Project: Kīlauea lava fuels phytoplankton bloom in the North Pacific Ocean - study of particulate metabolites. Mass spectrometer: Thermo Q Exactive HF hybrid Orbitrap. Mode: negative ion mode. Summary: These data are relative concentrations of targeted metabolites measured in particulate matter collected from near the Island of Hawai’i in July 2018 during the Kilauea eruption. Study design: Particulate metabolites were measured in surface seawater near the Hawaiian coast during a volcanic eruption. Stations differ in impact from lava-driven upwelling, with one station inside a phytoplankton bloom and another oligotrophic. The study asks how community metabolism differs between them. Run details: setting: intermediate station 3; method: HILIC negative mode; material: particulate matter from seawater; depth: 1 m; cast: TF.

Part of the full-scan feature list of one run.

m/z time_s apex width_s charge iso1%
247.1012 93 6.5e5 5 - -
106.0400 93 4.5e5 11 - -
144.9639 94 4.6e5 5 - -
278.1432 96 5.8e5 6 1 15
293.1763 97 2.1e6 6 1 20
309.1713 97 9.9e5 8 1 23
199.1700 99 5.0e5 7 - -
401.0883 101 4.0e5 6 - -
61.9871 102 3.1e6 7 - -
106.0400 102 1.4e6 4 - -
83.0239 102 5.4e5 4 - -
311.1869 102 4.7e5 6 - -
171.1385 103 9.8e5 6 1 14
60.9831 103 5.9e5 11 - -
186.1543 104 5.0e5 6 - -
157.1227 107 1.6e6 6 1 10
172.1385 107 1.1e6 5 - -
479.7913 110 5.2e5 6 - -
106.0400 112 2.1e6 4 - -
83.0239 112 5.9e5 4 - -
61.9871 113 3.3e6 9 - -
143.1069 113 8.1e5 6 - -
180.0456 113 5.6e5 6 - -
60.9832 114 6.7e5 12 - -
106.0400 118 5.1e5 4 - -
60.9830 120 5.9e5 14 - -
129.0912 122 4.0e5 5 - -
242.1763 124 1.8e6 6 1 13
207.0119 124 8.9e5 6 - -
383.0965 129 7.3e5 7 1 14
199.0067 131 6.5e5 5 - -
61.9871 132 2.7e6 6 - -
61.1145 133 4.6e5 7 - -
228.1603 133 4.1e5 6 - -
180.0330 134 6.0e5 6 - -
60.8696 134 4.4e5 5 - -
91.0209 135 7.1e6 5 1 3
115.0754 135 1.7e6 5 1 7
74.9896 135 1.0e6 5 - -
60.9831 135 6.1e5 17 - -
61.0018 136 4.6e5 6 - -
127.0504 137 4.4e5 5 - -
131.0704 138 6.4e5 3 - -
237.1245 139 1.9e6 28 1 17
204.1240 139 4.5e5 4 - -
61.9871 140 3.3e6 7 - -
101.0597 140 4.3e5 8 - -
61.1146 142 4.6e5 12 - -
61.9871 146 3.3e6 10 - -
60.9829 149 5.6e5 13 - -
61.9871 158 3.0e6 8 - -
60.9832 158 6.8e5 19 - -
106.0400 161 1.7e6 4 - -
83.0239 161 4.7e5 5 - -
107.0353 161 4.3e5 9 - -
61.1145 164 4.7e5 12 - -
60.8696 164 4.2e5 13 - -
106.0400 166 9.1e5 4 - -
61.9871 171 2.9e6 9 - -
60.9831 176 6.4e5 13 - -
106.0399 176 6.3e5 5 - -
61.0170 176 4.7e5 7 - -
61.9871 181 2.9e6 9 - -
339.9046 182 1.0e6 77 - -
61.0010 182 5.6e5 4 - -
116.9334 182 4.9e5 44 - -
106.0400 183 8.8e5 7 - -
124.9904 184 2.8e6 10 - -
96.9590 184 1.7e6 12 - -
61.9871 187 2.9e6 13 - -
337.9066 187 2.3e6 85 - -
114.9352 187 1.1e6 40 - -
60.9830 189 5.6e5 10 - -
60.9829 194 6.0e5 23 - -
61.9871 197 3.0e6 6 - -
61.1145 199 4.2e5 12 - -
60.8696 205 4.4e5 13 - -
196.9102 213 6.7e5 11 - -
61.9871 215 2.9e6 14 - -
169.0692 223 5.1e5 8 - -
61.9871 225 2.8e6 7 - -
106.0400 225 6.4e5 5 - -
60.9831 225 6.3e5 26 - -
61.0012 225 4.7e5 8 - -
60.8695 225 4.5e5 13 - -
248.9735 226 3.2e7 491 - -
61.0006 230 6.9e5 50 - -
61.1145 230 4.3e5 16 - -
61.9871 234 2.9e6 7 - -
61.9871 237 2.8e6 7 - -
60.9831 238 6.1e5 13 - -
61.0009 240 5.1e5 6 - -
60.8696 242 4.0e5 14 - -
61.1146 244 4.1e5 7 - -
61.9871 250 2.9e6 16 - -
61.1146 250 4.1e5 6 - -
106.0400 252 4.9e5 7 - -
110.9747 256 1.3e6 12 - -
114.9352 256 1.1e6 132 - -
337.9066 257 3.0e6 266 - -
339.9046 257 1.2e6 267 - -
186.0065 258 6.2e5 22 - -
60.9832 260 6.6e5 20 - -
261.0965 260 5.1e5 24 - -
82.9530 261 1.3e6 6 - -
116.9334 261 5.2e5 81 - -
84.9500 263 4.4e5 10 - -
106.0400 264 4.7e5 4 - -
61.0169 270 4.2e5 14 - -
61.9871 271 3.0e6 9 - -
61.9871 275 3.1e6 6 - -
106.0400 277 1.3e6 4 - -
60.9830 279 6.2e5 16 - -
61.1145 280 4.2e5 16 - -
61.9871 282 3.0e6 8 - -
170.9963 284 4.5e5 216 - -
134.0463 286 9.9e5 26 - -
60.9830 286 6.5e5 13 - -
249.9769 287 6.7e5 487 - -
106.0400 287 6.4e5 4 - -
93.0002 287 6.4e5 11 - -
152.0379 288 6.0e5 16 - -
76.9689 290 1.5e6 46 - -
106.0400 291 1.3e6 4 - -
107.0352 291 4.5e5 6 - -
83.0239 291 4.3e5 4 - -
283.2647 294 1.3e6 432 - -
60.8696 296 4.4e5 20 - -
61.1145 296 4.4e5 19 - -
61.9871 298 3.1e6 11 - -
106.0400 298 6.4e5 4 - -
60.9829 298 6.0e5 3 - -
61.0007 302 6.8e5 47 - -
61.9871 303 3.0e6 9 - -
172.9573 304 1.4e6 132 - -
154.9466 304 9.1e5 134 - -
61.1146 307 4.4e5 6 - -
60.9832 315 5.3e5 5 - -
126.9041 316 1.6e7 9 - -
316.7396 317 1.3e6 9 - -
318.7378 317 5.3e5 9 - -
95.9791 317 4.2e5 336 - -
215.8376 318 6.0e5 13 - -
106.0400 319 7.5e5 4 - -
83.0239 319 4.4e5 4 - -
61.9871 325 2.0e7 15 - -
209.9489 325 6.6e5 8 1 14
146.9652 326 6.1e5 15 - -
273.0767 327 4.1e5 14 - -
71.0127 329 8.7e5 39 - -
61.1145 330 4.3e5 10 - -
60.8696 330 4.2e5 17 - -
60.9830 331 5.6e5 11 - -
172.0068 336 6.3e5 15 - -
60.9830 341 6.3e5 12 - -
76.9689 343 1.6e6 39 - -
80.9640 343 6.8e5 25 - -
106.0400 345 2.0e6 4 - -
179.0869 351 2.3e6 26 1 9
106.0400 351 8.2e5 5 - -
61.9871 352 3.6e6 12 - -
60.9831 354 5.8e5 15 - -
106.0400 356 1.2e6 4 - -
61.9871 358 3.9e6 11 - -
106.0400 360 1.2e6 4 - -
60.8696 363 4.1e5 13 - -
61.1145 364 4.4e5 14 - -
194.9055 365 1.3e6 104 - -
60.8695 371 4.1e5 8 - -
106.0400 373 5.1e5 4 - -
61.9871 376 4.1e6 11 - -
61.0007 376 6.6e5 34 - -
61.1146 376 4.1e5 5 - -
60.9830 381 5.5e5 6 - -
61.0170 381 4.1e5 10 - -
61.9871 382 3.1e6 6 - -
61.0019 384 5.0e5 6 - -
61.1146 388 4.3e5 10 - -
94.9795 390 1.1e7 381 - -
106.0400 390 6.1e5 6 - -
61.9871 392 3.1e6 11 - -
61.1146 394 4.7e5 8 - -
89.0233 396 6.6e5 19 - -
60.9830 396 5.8e5 8 - -
60.8696 398 4.1e5 6 - -
61.9871 399 3.2e6 8 - -
116.9275 401 1.9e6 5 - -
61.0007 403 5.3e5 9 - -
61.9871 405 4.7e6 10 - -
116.9275 408 1.7e6 5 - -
60.9826 413 4.2e5 4 - -
60.9830 416 6.1e5 8 - -
106.0400 417 1.6e6 4 - -
107.0353 417 4.6e5 4 - -
61.9871 418 3.6e6 10 - -
61.1146 418 4.9e5 19 - -
60.8695 418 4.6e5 9 - -
60.9831 419 6.1e5 11 - -
116.9275 422 2.1e6 30 - -
106.0400 422 7.0e5 3 - -
